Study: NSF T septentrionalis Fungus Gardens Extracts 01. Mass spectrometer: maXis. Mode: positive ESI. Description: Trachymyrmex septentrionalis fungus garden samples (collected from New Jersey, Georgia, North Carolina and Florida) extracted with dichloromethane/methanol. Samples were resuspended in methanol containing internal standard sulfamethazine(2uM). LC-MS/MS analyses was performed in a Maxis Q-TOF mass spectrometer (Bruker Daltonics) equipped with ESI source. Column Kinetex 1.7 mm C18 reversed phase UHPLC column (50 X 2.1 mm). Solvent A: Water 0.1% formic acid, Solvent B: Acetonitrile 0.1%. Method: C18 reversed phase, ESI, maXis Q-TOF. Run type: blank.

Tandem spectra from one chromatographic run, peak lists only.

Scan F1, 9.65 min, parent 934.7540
msms = [(281.0769, 0.051), (283.2632, 0.938), (284.2660, 0.288), (309.2775, 1.000), (310.2814, 0.307), (327.2897, 0.075), (335.3005, 0.077), (353.3047, 0.079), (498.7701, 0.058), (932.6924, 0.058)]

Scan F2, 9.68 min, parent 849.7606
msms = [(223.0636, 0.303), (225.0442, 0.177), (281.0534, 0.173), (299.0652, 0.199), (355.0709, 0.573), (356.0714, 0.349), (371.1019, 0.186), (429.0886, 0.411), (575.5000, 0.255), (849.7556, 1.000)]

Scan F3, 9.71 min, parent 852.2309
msms = [(223.0624, 0.242), (225.0438, 0.167), (281.0504, 0.287), (299.0645, 0.492), (355.0725, 0.484), (356.0694, 0.475), (357.0655, 0.199), (575.5040, 0.568), (807.9929, 0.204), (849.7564, 1.000)]

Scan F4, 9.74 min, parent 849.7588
msms = [(223.0615, 0.246), (225.0439, 0.171), (299.0607, 0.295), (355.0687, 0.586), (356.0648, 0.172), (359.0276, 0.194), (373.0860, 0.159), (429.0924, 0.337), (575.4998, 0.153), (849.7574, 1.000)]

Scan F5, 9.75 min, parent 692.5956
msms = [(297.1708, 0.178), (390.3728, 0.188), (392.3903, 1.000), (410.3960, 0.367), (565.3397, 0.165), (575.5043, 0.389), (576.5035, 0.187), (677.4775, 0.509), (678.4719, 0.162), (689.5678, 0.212)]

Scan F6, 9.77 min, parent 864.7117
msms = [(283.2634, 1.000), (284.2692, 0.436), (289.1281, 0.097), (296.2000, 0.163), (381.2442, 0.130), (509.3022, 0.088), (623.4933, 0.095), (747.4916, 0.231), (806.5706, 0.232), (808.5735, 0.086)]

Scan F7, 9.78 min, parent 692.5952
msms = [(392.3851, 1.000), (393.3916, 0.308), (410.4043, 0.604), (575.5059, 0.526), (576.5029, 0.326), (677.4744, 0.945), (678.4655, 0.252), (689.5688, 0.425), (690.4680, 0.271), (690.5692, 0.418)]

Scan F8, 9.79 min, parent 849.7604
msms = [(223.0596, 0.127), (278.0435, 0.107), (299.0599, 0.127), (355.0708, 0.297), (359.0230, 0.141), (429.0851, 0.109), (445.1262, 0.095), (575.5016, 0.205), (807.9965, 0.322), (849.7562, 1.000)]

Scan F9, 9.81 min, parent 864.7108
msms = [(211.1443, 0.067), (283.2626, 1.000), (284.2620, 0.134), (289.1327, 0.050), (327.2864, 0.065), (381.2517, 0.076), (601.5077, 0.047), (747.4821, 0.070), (748.4913, 0.059), (806.5685, 0.205)]

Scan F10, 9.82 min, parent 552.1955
msms = [(223.0613, 0.428), (225.0423, 0.805), (267.0059, 0.217), (281.0502, 0.487), (282.2789, 0.327), (296.2970, 0.371), (299.0604, 1.000), (310.3109, 0.529), (355.0690, 0.570), (356.0688, 0.238)]

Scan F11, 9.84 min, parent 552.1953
msms = [(225.0409, 0.446), (285.0059, 0.446), (296.2926, 1.000), (297.2990, 0.385), (299.0583, 0.749), (310.3076, 0.956), (311.3115, 0.444), (355.0736, 0.630), (359.0280, 0.480), (550.6292, 0.538)]

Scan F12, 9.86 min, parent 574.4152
msms = [(182.1671, 0.096), (275.0027, 0.077), (294.2159, 0.083), (296.2982, 0.127), (308.2971, 1.000), (309.3007, 0.231), (385.2954, 0.105), (393.2761, 0.085), (472.4551, 0.105), (572.5408, 0.081)]

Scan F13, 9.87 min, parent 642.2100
msms = [(223.0625, 0.243), (237.0783, 1.000), (238.0780, 0.169), (266.9980, 0.146), (285.0097, 0.581), (299.0597, 0.612), (355.0711, 0.923), (356.0695, 0.320), (357.0706, 0.174), (359.0248, 0.335)]

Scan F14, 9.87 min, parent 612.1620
msms = [(223.0622, 0.469), (225.0441, 0.436), (281.0527, 0.264), (299.0629, 0.973), (300.0617, 0.179), (355.0696, 1.000), (356.0750, 0.435), (362.3458, 0.337), (363.3430, 0.162), (386.3404, 0.172)]

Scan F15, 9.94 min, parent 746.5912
msms = [(480.3633, 0.055), (484.3600, 0.169), (485.3785, 0.071), (486.3900, 0.061), (498.3749, 0.151), (603.5364, 0.100), (604.5423, 0.114), (633.4282, 0.060), (744.5963, 0.049), (746.5927, 1.000)]

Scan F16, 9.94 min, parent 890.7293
msms = [(283.2630, 0.959), (284.2681, 0.158), (289.1323, 0.122), (309.2773, 1.000), (310.2831, 0.193), (539.2403, 0.232), (609.2744, 0.374), (610.2747, 0.182), (887.5554, 0.124), (888.5681, 0.166)]

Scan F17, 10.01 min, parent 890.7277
msms = [(283.2624, 1.000), (309.2781, 0.971), (310.2848, 0.240), (539.2400, 0.557), (540.2425, 0.153), (591.2571, 0.106), (609.2734, 0.169), (615.2581, 0.110), (887.5764, 0.099), (890.7267, 0.107)]

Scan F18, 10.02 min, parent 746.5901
msms = [(283.0486, 0.215), (299.0631, 0.485), (301.0601, 0.292), (359.0276, 0.294), (361.0298, 0.309), (417.0346, 0.194), (484.3589, 0.186), (603.5354, 0.383), (604.5397, 0.295), (746.5893, 1.000)]

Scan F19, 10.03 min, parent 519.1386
msms = [(207.0365, 0.190), (225.0511, 0.175), (281.0500, 0.341), (283.0297, 0.144), (299.0630, 1.000), (300.0631, 0.182), (301.0598, 0.209), (326.9719, 0.223), (344.9802, 0.253), (359.0220, 0.219)]

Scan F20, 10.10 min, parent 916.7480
msms = [(309.2787, 1.000), (310.2839, 0.236), (353.3030, 0.031), (551.2640, 0.236), (552.2729, 0.108), (639.2856, 0.082), (640.2798, 0.039), (641.2943, 0.033), (830.5604, 0.034), (916.7436, 0.043)]

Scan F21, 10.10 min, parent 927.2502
msms = [(223.0656, 0.438), (281.0516, 0.239), (299.0608, 0.382), (300.0617, 0.425), (355.0710, 1.000), (356.0673, 0.282), (357.0693, 0.344), (359.0275, 0.352), (429.0878, 0.593), (923.0212, 0.231)]

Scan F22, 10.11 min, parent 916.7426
msms = [(309.2781, 1.000), (310.2817, 0.152), (353.3017, 0.036), (551.2654, 0.136), (552.2759, 0.081), (607.2631, 0.029), (622.2864, 0.025), (639.2845, 0.077), (640.2745, 0.033), (916.7328, 0.035)]

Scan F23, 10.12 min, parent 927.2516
msms = [(223.0651, 0.495), (224.0645, 0.260), (297.0858, 0.301), (299.0602, 0.806), (355.0673, 1.000), (356.0694, 0.506), (371.1000, 0.469), (429.0830, 0.450), (923.0166, 0.330), (923.7066, 0.631)]

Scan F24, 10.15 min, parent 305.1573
msms = [(215.8945, 0.176), (303.1539, 0.073), (305.1538, 1.000)]

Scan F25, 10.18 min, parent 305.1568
msms = [(175.0171, 0.189), (287.1300, 0.115), (303.1805, 0.165), (305.1590, 1.000)]

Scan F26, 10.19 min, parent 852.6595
msms = [(223.1854, 0.060), (310.2877, 0.082), (311.2823, 0.081), (447.4494, 0.055), (575.5045, 0.075), (808.0152, 0.091), (849.7426, 0.083), (849.7813, 0.091), (850.7776, 0.107), (852.6599, 1.000)]

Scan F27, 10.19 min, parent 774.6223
msms = [(233.1721, 0.075), (285.0095, 0.104), (299.0592, 0.280), (305.1663, 0.090), (355.0691, 0.517), (356.0707, 0.092), (359.0283, 0.230), (429.0753, 0.090), (772.6086, 0.187), (774.6215, 1.000)]

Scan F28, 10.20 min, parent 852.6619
msms = [(271.2488, 0.043), (279.2433, 0.043), (310.2875, 0.067), (575.4990, 0.105), (598.4886, 0.045), (808.0012, 0.108), (809.0091, 0.081), (849.7615, 0.174), (850.7660, 0.172), (852.6611, 1.000)]

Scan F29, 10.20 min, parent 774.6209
msms = [(197.0700, 0.098), (223.0651, 0.147), (266.9850, 0.068), (283.2643, 0.256), (299.0625, 0.089), (335.2844, 0.069), (355.0658, 0.249), (359.0241, 0.239), (772.6074, 0.239), (774.6238, 1.000)]

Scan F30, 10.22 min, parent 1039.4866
msms = [(533.2510, 0.120), (534.2631, 0.076), (561.9399, 0.047), (593.2653, 0.154), (594.3015, 0.077), (823.5041, 0.060), (871.5710, 1.000), (872.5792, 0.484), (873.5750, 0.160), (874.5650, 0.068)]
